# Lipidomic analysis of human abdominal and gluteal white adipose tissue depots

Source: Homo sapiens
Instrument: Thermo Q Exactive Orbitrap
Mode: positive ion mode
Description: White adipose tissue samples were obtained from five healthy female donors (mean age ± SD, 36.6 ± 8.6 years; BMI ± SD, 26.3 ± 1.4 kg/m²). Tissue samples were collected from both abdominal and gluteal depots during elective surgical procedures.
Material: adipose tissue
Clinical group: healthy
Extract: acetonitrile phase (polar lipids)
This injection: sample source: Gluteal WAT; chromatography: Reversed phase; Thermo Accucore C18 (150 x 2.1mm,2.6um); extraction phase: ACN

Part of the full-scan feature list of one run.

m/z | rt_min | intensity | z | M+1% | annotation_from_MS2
883.775 | 22.99 | 7.0e5 | 1 | 70 | C55H104O6 [M+Na]+
548.505 | 27.11 | 6.9e5 | 1 | 39 |
327.079 | 27.25 | 1.3e6 | - | - |
327.009 | 27.29 | 1.3e6 | - | - |
279.160 | 27.33 | 1.3e6 | - | - | C16H23O4+
395.364 | 27.42 | 7.3e5 | - | - | C24H47N2O2+
313.144 | 27.51 | 1.1e6 | - | - | C19H20O4 [M+H]+
329.006 | 27.69 | 1.2e6 | 1 | 11 |
369.126 | 27.73 | 7.0e5 | - | - | C21H22O4P+
418.245 | 28.88 | 1.1e6 | - | - | C20H36NO8+
251.186 | 30.52 | 7.5e5 | - | - | C12H27O5+
446.276 | 30.60 | 1.1e6 | - | - | C22H40NO8+
429.241 | 32.33 | 6.6e5 | - | - |
413.267 | 32.37 | 7.7e6 | 1 | 28 |
393.299 | 32.42 | 8.6e5 | - | - |
441.299 | 32.42 | 6.8e5 | - | - |
352.898 | 32.46 | 1.2e6 | - | - |
420.886 | 32.50 | 1.7e6 | - | - |
301.142 | 32.55 | 1.9e6 | 1 | 22 |
335.126 | 32.55 | 1.6e6 | 1 | 21 |
488.874 | 32.55 | 1.3e6 | 1 | 8 |
556.861 | 32.55 | 1.3e6 | 1 | 9 |
304.301 | 32.59 | 1.5e6 | 1 | 24 | C21H38N [M]+
624.849 | 32.59 | 1.2e6 | 1 | 8 |
692.836 | 32.59 | 1.1e6 | - | - |
447.905 | 32.59 | 9.0e5 | - | - |
270.978 | 32.59 | 8.5e5 | - | - |
760.824 | 32.59 | 8.0e5 | 1 | 19 |
515.893 | 32.59 | 7.2e5 | - | - |
828.811 | 32.59 | 6.7e5 | 1 | 16 |
423.200 | 32.59 | 6.4e5 | 1 | 19 |
430.914 | 32.64 | 2.5e7 | 1 | 7 |
362.927 | 32.64 | 1.7e7 | 1 | 6 |
498.902 | 32.64 | 1.7e7 | 1 | 8 |
566.890 | 32.64 | 1.4e7 | 1 | 10 |
634.877 | 32.64 | 1.1e7 | 1 | 11 |
702.864 | 32.64 | 9.9e6 | 1 | 11 |
770.852 | 32.64 | 8.1e6 | 1 | 14 |
838.839 | 32.64 | 6.9e6 | 1 | 14 |
906.827 | 32.64 | 4.9e6 | 1 | 15 |
